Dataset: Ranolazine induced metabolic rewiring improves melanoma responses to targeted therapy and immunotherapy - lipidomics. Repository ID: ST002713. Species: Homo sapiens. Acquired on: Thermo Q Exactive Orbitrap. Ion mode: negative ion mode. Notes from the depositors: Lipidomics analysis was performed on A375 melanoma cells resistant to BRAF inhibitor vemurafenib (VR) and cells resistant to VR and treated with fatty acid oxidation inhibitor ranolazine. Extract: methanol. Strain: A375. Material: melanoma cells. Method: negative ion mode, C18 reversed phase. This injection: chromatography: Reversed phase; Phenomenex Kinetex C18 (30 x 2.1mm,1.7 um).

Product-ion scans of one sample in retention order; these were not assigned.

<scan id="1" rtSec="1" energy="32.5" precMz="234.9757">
<mz>59.0124 207.9521</mz>
<intensity>100 7</intensity>
</scan>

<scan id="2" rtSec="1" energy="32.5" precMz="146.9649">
<mz>61.9869</mz>
<intensity>100</intensity>
</scan>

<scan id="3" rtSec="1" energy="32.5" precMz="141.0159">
<mz>59.0124</mz>
<intensity>100</intensity>
</scan>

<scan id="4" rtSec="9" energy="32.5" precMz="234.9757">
<mz>59.0124 207.9518</mz>
<intensity>100 7</intensity>
</scan>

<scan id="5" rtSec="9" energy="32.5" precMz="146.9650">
<mz>61.9869</mz>
<intensity>100</intensity>
</scan>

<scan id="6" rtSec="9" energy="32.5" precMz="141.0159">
<mz>59.0124</mz>
<intensity>100</intensity>
</scan>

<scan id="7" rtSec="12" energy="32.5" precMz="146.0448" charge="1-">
<mz>102.0547 128.0341 146.0448</mz>
<intensity>100 46 30</intensity>
</scan>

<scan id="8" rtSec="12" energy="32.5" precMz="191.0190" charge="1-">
<mz>57.0332 85.0281 87.0073 111.0074 129.0181 191.0192</mz>
<intensity>5 28 41 100 6 15</intensity>
</scan>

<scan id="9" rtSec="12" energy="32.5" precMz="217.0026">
<mz>78.9576 96.9208 96.9682 198.9173</mz>
<intensity>41 9 100 8</intensity>
</scan>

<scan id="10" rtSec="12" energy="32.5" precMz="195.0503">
<mz>57.0331 59.0124 71.0124 72.9916 75.0073 85.0280 87.0074 89.0230 96.9683 99.0074 129.0181 159.0287 177.0393 195.0504</mz>
<intensity>5 14 7 4 86 7 17 6 10 23 54 4 5 100</intensity>
</scan>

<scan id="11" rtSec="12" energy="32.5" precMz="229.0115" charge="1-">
<mz>78.9576 92.9265 94.9237 96.9682 138.9792 211.0013 229.0111</mz>
<intensity>77 4 5 100 20 8 5</intensity>
</scan>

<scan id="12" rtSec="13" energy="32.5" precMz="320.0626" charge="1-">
<mz>62.0175 92.1000 94.9238 110.0164 110.0234 128.0343 134.8792 199.2431 240.0519 262.9245</mz>
<intensity>8 11 34 14 100 31 8 9 25 9</intensity>
</scan>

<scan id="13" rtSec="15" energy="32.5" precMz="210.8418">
<mz>92.9266 94.9237</mz>
<intensity>100 100</intensity>
</scan>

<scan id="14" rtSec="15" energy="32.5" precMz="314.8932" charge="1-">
<mz>92.9266 116.9712 150.8855</mz>
<intensity>100 4 4</intensity>
</scan>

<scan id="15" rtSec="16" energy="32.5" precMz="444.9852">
<mz>59.0124 116.9712 141.0158 198.9748</mz>
<intensity>7 100 12 4</intensity>
</scan>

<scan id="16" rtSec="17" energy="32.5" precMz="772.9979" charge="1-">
<mz>59.0123 92.9265 94.9237 116.9711 141.0160 198.8924 198.9753 223.0206 280.8962 280.9791 361.9284 362.8974 363.6927 444.9017</mz>
<intensity>7 23 12 100 24 5 14 4 15 17 4 21 5 11</intensity>
</scan>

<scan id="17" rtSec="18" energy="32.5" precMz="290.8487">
<mz>92.9266 150.8857</mz>
<intensity>100 6</intensity>
</scan>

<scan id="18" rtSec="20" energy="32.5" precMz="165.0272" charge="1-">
<mz>83.0236</mz>
<intensity>100</intensity>
</scan>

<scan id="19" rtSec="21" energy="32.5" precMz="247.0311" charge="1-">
<mz>59.0124 83.0237 92.0988 141.0156</mz>
<intensity>8 100 5 7</intensity>
</scan>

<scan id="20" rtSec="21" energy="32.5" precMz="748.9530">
<mz>92.1016 92.9268 116.9713 149.1124 192.8957 251.0296 256.9346 276.9562 338.8544 405.7757 631.1212</mz>
<intensity>37 100 68 25 19 24 28 25 48 21 24</intensity>
</scan>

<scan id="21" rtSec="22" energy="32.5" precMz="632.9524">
<mz>59.0124 116.9713 141.0158 222.9359 223.0200 304.9409 305.0233 386.9427</mz>
<intensity>21 4 100 11 13 18 5 9</intensity>
</scan>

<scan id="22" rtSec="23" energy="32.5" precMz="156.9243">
<mz>59.0124 78.9576 96.9682 113.9250 138.9136</mz>
<intensity>50 39 100 4 13</intensity>
</scan>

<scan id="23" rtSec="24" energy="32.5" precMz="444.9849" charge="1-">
<mz>59.0123 92.0996 116.9711 141.0157 198.9754 280.8961</mz>
<intensity>8 5 100 15 5 4</intensity>
</scan>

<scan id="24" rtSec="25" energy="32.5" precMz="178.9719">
<mz>78.9576 96.9682</mz>
<intensity>30 100</intensity>
</scan>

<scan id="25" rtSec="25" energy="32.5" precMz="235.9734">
<mz>59.0124 191.9840</mz>
<intensity>100 5</intensity>
</scan>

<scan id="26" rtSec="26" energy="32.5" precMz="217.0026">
<mz>59.0124 78.9576 96.9682 174.9915 198.9169 217.0026</mz>
<intensity>87 43 100 35 7 21</intensity>
</scan>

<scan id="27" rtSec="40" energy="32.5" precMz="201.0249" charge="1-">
<mz>59.0124 78.9577 157.0351 201.0249</mz>
<intensity>100 8 7 15</intensity>
</scan>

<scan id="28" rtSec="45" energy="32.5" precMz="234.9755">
<mz>59.0124 207.9523</mz>
<intensity>100 6</intensity>
</scan>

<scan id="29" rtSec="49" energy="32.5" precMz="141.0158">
<mz>59.0124</mz>
<intensity>100</intensity>
</scan>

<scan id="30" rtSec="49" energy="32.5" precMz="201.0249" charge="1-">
<mz>59.0124 157.0348 201.0252</mz>
<intensity>100 10 18</intensity>
</scan>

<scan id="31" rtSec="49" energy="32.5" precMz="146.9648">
<mz>61.9869</mz>
<intensity>100</intensity>
</scan>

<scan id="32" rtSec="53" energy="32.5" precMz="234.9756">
<mz>59.0124 207.9519</mz>
<intensity>100 7</intensity>
</scan>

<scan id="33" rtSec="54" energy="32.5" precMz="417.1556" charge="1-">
<mz>59.0124</mz>
<intensity>100</intensity>
</scan>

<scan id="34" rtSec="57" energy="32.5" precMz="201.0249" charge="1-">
<mz>59.0124 157.0345 201.0244</mz>
<intensity>100 8 15</intensity>
</scan>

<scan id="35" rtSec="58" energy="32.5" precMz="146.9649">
<mz>61.9869</mz>
<intensity>100</intensity>
</scan>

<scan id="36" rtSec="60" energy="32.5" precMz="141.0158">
<mz>59.0124</mz>
<intensity>100</intensity>
</scan>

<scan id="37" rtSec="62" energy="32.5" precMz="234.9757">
<mz>59.0124 207.9523</mz>
<intensity>100 9</intensity>
</scan>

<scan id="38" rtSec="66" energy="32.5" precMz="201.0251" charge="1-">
<mz>59.0124 99.9244 157.0347 201.0243</mz>
<intensity>100 6 8 16</intensity>
</scan>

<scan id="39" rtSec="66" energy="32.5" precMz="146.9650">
<mz>61.9869</mz>
<intensity>100</intensity>
</scan>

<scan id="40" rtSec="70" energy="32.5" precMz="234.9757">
<mz>59.0124 207.9517</mz>
<intensity>100 7</intensity>
</scan>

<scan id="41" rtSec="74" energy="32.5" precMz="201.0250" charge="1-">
<mz>59.0124 99.9244 157.0341 201.0247</mz>
<intensity>100 8 7 21</intensity>
</scan>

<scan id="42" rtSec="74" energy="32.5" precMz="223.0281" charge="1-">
<mz>59.0678 74.9892 128.0815 136.9982 149.0085 202.8897 206.9964 223.0281</mz>
<intensity>2 3 2 2 4 2 3 100</intensity>
</scan>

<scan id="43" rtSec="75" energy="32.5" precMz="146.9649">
<mz>61.9869</mz>
<intensity>100</intensity>
</scan>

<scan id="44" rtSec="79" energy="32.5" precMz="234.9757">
<mz>59.0124 148.9382 207.9516</mz>
<intensity>100 4 6</intensity>
</scan>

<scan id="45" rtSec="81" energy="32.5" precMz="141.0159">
<mz>59.0124</mz>
<intensity>100</intensity>
</scan>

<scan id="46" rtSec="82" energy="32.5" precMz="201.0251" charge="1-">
<mz>59.0124 99.9245 157.0345 201.0251</mz>
<intensity>100 14 11 24</intensity>
</scan>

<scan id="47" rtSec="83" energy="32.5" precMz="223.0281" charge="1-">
<mz>51.4678 70.2737 74.1287 74.9893 78.6862 172.2155 181.3837 223.0280</mz>
<intensity>4 3 3 7 3 3 5 100</intensity>
</scan>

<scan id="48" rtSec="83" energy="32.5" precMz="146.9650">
<mz>61.9869</mz>
<intensity>100</intensity>
</scan>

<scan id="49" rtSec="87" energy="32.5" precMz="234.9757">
<mz>59.0124 148.9378 207.9521</mz>
<intensity>100 4 6</intensity>
</scan>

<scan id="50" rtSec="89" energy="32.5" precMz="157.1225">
<mz>59.0125 80.0004 85.0639 98.9377 111.0800 113.0956 113.9253 139.0751 157.1224</mz>
<intensity>11 2 2 2 4 7 10 4 100</intensity>
</scan>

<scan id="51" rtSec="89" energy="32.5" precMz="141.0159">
<mz>59.0124</mz>
<intensity>100</intensity>
</scan>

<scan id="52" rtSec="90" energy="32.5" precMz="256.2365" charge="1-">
<mz>92.0981 148.9008 233.9250 256.2364</mz>
<intensity>5 5 5 100</intensity>
</scan>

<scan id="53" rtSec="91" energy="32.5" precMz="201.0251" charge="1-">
<mz>59.0124 99.9243 157.0348 201.0245</mz>
<intensity>100 13 9 14</intensity>
</scan>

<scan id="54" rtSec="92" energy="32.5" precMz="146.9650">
<mz>61.9869</mz>
<intensity>100</intensity>
</scan>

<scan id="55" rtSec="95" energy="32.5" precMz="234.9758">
<mz>59.0124 207.9521</mz>
<intensity>100 7</intensity>
</scan>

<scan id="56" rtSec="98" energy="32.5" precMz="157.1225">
<mz>59.0123 98.0677 98.9375 111.0809 113.0960 113.9250 139.0754 140.0864 157.1224</mz>
<intensity>10 2 4 3 9 12 4 2 100</intensity>
</scan>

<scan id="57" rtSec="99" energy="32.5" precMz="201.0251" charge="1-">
<mz>59.0124 99.9245 157.0346 201.0247</mz>
<intensity>100 11 11 16</intensity>
</scan>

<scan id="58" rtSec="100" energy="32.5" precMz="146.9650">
<mz>61.9869</mz>
<intensity>100</intensity>
</scan>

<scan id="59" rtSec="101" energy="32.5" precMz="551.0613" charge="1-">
<mz>61.9870 77.0374 170.8007 178.8780 184.1290 282.8705 381.0488 486.4250 488.0666</mz>
<intensity>100 13 12 14 17 15 81 15 68</intensity>
</scan>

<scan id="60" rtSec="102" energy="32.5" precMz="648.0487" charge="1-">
<mz>100.9322 115.9194 116.9269 138.0230 144.1543 158.9744 406.0695 600.3584</mz>
<intensity>34 100 13 10 11 32 12 15</intensity>
</scan>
